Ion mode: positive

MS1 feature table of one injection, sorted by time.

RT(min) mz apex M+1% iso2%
15.59 534.513 2.9e1 - -
15.59 607.615 2.4e1 - -
15.59 506.488 1.8e1 - -
15.59 531.497 1.4e1 - -
15.59 486.511 1.3e1 - -
15.59 673.638 1.1e1 - -
15.59 181.998 6.1e0 - -
15.60 608.618 4.2e1 - -
15.60 525.528 2.3e1 - -
15.60 612.622 2.2e1 - -
15.60 102.133 1.9e1 - -
15.60 730.713 1.4e1 - -
15.61 660.659 3.0e1 - -
15.61 496.503 2.4e1 - -
15.61 686.664 2.0e1 - -
15.61 542.572 2.0e1 - -
15.62 604.596 4.4e1 63 -
15.62 618.604 3.8e1 - -
15.62 574.539 2.8e1 - -
15.62 619.612 2.5e1 - -
15.62 583.622 1.6e1 - -
15.62 927.256 1.4e1 - -
15.62 113.972 1.3e1 - -
15.62 117.967 1.2e1 - -
15.62 137.971 1.2e1 - -
15.62 301.167 8.7e0 - -
15.62 500.527 8.7e0 - -
15.63 591.587 2.8e1 - -
15.63 611.653 1.7e1 - -
15.64 498.511 2.7e1 - -
15.64 110.021 2.0e1 - -
15.64 623.649 1.7e1 - -
15.64 385.367 1.2e1 - -
15.64 454.441 1.0e1 - -
15.64 574.551 3.6e1 - -
15.64 509.502 1.2e1 - -
15.64 490.451 8.1e0 - -
15.65 508.507 3.2e1 - -
15.65 284.920 2.9e1 - -
15.65 644.619 2.5e1 - -
15.65 492.471 2.2e1 - -
15.65 286.919 1.6e1 - -
15.65 694.644 1.6e1 - -
15.65 273.178 1.5e1 - -
15.66 146.989 3.7e1 - -
15.66 674.680 3.1e1 - -
15.67 582.607 3.7e1 - -
15.67 649.654 2.2e1 - -
15.67 710.665 1.3e1 - -
15.68 632.632 4.1e1 - -
15.68 145.960 3.1e1 - -
15.68 688.670 2.1e1 - -
15.68 663.667 1.5e1 - -
15.68 114.017 1.3e1 - -
15.68 571.508 1.1e1 - -
15.69 494.479 2.8e1 - -
15.69 704.701 2.7e1 - -
15.69 644.633 2.3e1 - -
15.69 385.360 1.8e1 - -
15.69 470.485 1.7e1 - -
15.69 670.642 1.7e1 - -
15.69 497.490 1.5e1 - -
15.69 282.240 8.1e0 - -
15.69 622.639 3.9e1 - -
15.69 660.650 3.3e1 - -
15.69 541.552 2.5e1 - -
15.69 631.601 1.8e1 - -
15.69 547.514 1.8e1 - -
15.69 519.478 1.2e1 - -
15.69 157.089 1.2e1 - -
15.70 634.636 4.4e1 - -
15.70 223.994 3.7e1 - -
15.70 588.558 3.2e1 - -
15.70 539.547 2.6e1 - -
15.70 142.996 2.4e1 - -
15.70 661.677 2.0e1 - -
15.70 656.608 1.9e1 - -
15.70 639.180 9.6e0 - -
15.71 245.888 3.9e1 - -
15.71 647.648 2.2e1 - -
15.71 302.907 1.2e1 - -
15.71 217.111 9.1e0 - -
15.72 568.587 4.2e1 - -
15.72 603.565 2.8e1 - -
15.72 642.612 2.3e1 - -
15.72 498.527 2.2e1 - -
15.72 672.668 2.1e1 - -
15.72 612.528 2.1e1 - -
15.72 611.632 1.9e1 - -
15.72 166.001 1.7e1 - -
15.72 109.524 9.1e0 - -
15.72 723.704 8.1e0 - -
15.73 522.513 3.8e1 - -
15.73 560.534 3.7e1 - -
15.73 581.587 2.8e1 - -
15.73 666.697 2.5e1 - -
15.73 188.981 8.1e0 - -
15.74 650.663 3.6e1 - -
15.74 610.645 3.4e1 - -
15.74 526.546 3.2e1 - -
15.74 513.527 1.6e1 - -
15.74 183.970 1.4e1 - -
15.75 548.522 3.7e1 51 -
15.75 632.617 3.5e1 - -
15.75 560.527 2.9e1 - -
15.75 110.023 2.2e1 - -
15.75 102.512 8.1e0 - -
15.75 622.625 4.4e1 - -
15.75 577.564 3.0e1 - -
15.76 583.602 2.1e1 - -
15.76 645.621 1.5e1 - -
15.77 649.661 2.3e1 - -
15.77 101.516 2.1e1 - -
15.77 117.966 1.4e1 - -
15.77 136.027 1.3e1 - -
15.77 217.116 1.3e1 - -
15.77 543.472 7.1e0 - -
15.78 638.661 3.5e1 - -
15.78 593.595 3.2e1 - -
15.78 676.687 2.6e1 - -
15.78 605.596 2.4e1 - -
15.78 556.590 2.1e1 - -
15.78 587.540 2.0e1 - -
15.78 523.513 1.7e1 - -
15.78 354.198 1.3e1 - -
15.78 393.227 8.1e0 - -
15.79 537.520 3.0e1 - -
15.79 397.231 2.5e1 - -
15.79 384.359 2.2e1 - -
15.79 470.483 1.6e1 - -
15.79 244.900 1.4e1 - -
15.79 483.481 1.1e1 - -
15.79 105.963 9.9e0 - -
15.79 705.757 7.1e0 - -
15.80 648.660 3.4e1 - -
15.80 496.495 3.2e1 - -
15.80 612.573 1.7e1 - -
15.80 716.713 1.6e1 - -
15.80 508.490 3.9e1 - -
15.80 495.500 1.0e1 - -
15.81 618.603 4.4e1 - -
15.81 646.636 4.0e1 - -
15.81 690.688 3.2e1 - -
15.81 664.671 3.2e1 - -
15.81 555.581 3.2e1 - -
15.81 686.675 2.2e1 - -
15.82 182.196 2.0e1 - -
15.82 519.474 7.4e0 - -
15.83 596.622 3.7e1 - -
15.83 624.659 3.6e1 - -
15.83 145.967 2.7e1 - -
15.83 716.209 1.1e1 - -
15.84 616.591 3.7e1 - -
15.84 574.547 3.1e1 52 -
15.84 101.510 2.2e1 - -
15.84 511.519 2.0e1 - -
15.84 558.511 1.6e1 - -
15.84 730.725 1.2e1 - -
15.85 597.631 2.7e1 - -
15.85 704.713 2.6e1 - -
15.85 572.519 2.6e1 - -
15.85 532.494 2.4e1 - -
15.85 643.605 1.8e1 - -
15.85 143.000 1.4e1 - -
15.86 508.499 3.4e1 - -
15.86 588.573 3.0e1 - -
15.86 684.636 2.5e1 - -
15.86 659.629 2.2e1 - -
15.86 101.015 2.1e1 - -
15.86 587.543 1.7e1 - -
15.86 513.539 1.3e1 - -
15.86 495.473 1.0e1 - -
15.86 498.511 2.6e1 - -
15.86 570.603 2.6e1 - -
15.86 692.703 2.4e1 - -
15.86 527.542 1.3e1 - -
15.86 170.100 9.1e0 - -
15.87 607.610 3.6e1 - -
15.87 567.570 3.5e1 - -
15.87 675.662 1.3e1 - -
15.87 514.538 1.1e1 - -
15.87 519.490 1.0e1 - -
15.88 562.546 4.4e1 - -
15.88 631.587 1.8e1 - -
15.88 927.265 1.7e1 - -
15.88 541.577 1.5e1 - -
15.89 536.522 4.3e1 - -
15.89 522.513 3.9e1 - -
15.89 614.558 3.5e1 - -
15.89 551.545 3.1e1 - -
15.89 678.708 2.6e1 - -
15.89 621.612 2.6e1 - -
15.89 484.501 2.5e1 - -
15.89 520.499 2.4e1 - -
15.89 633.625 2.4e1 - -
15.89 199.182 5.1e0 - -
15.90 628.588 2.7e1 - -
15.90 157.093 1.2e1 - -
15.90 391.300 1.1e1 - -
15.91 644.621 3.2e1 - -
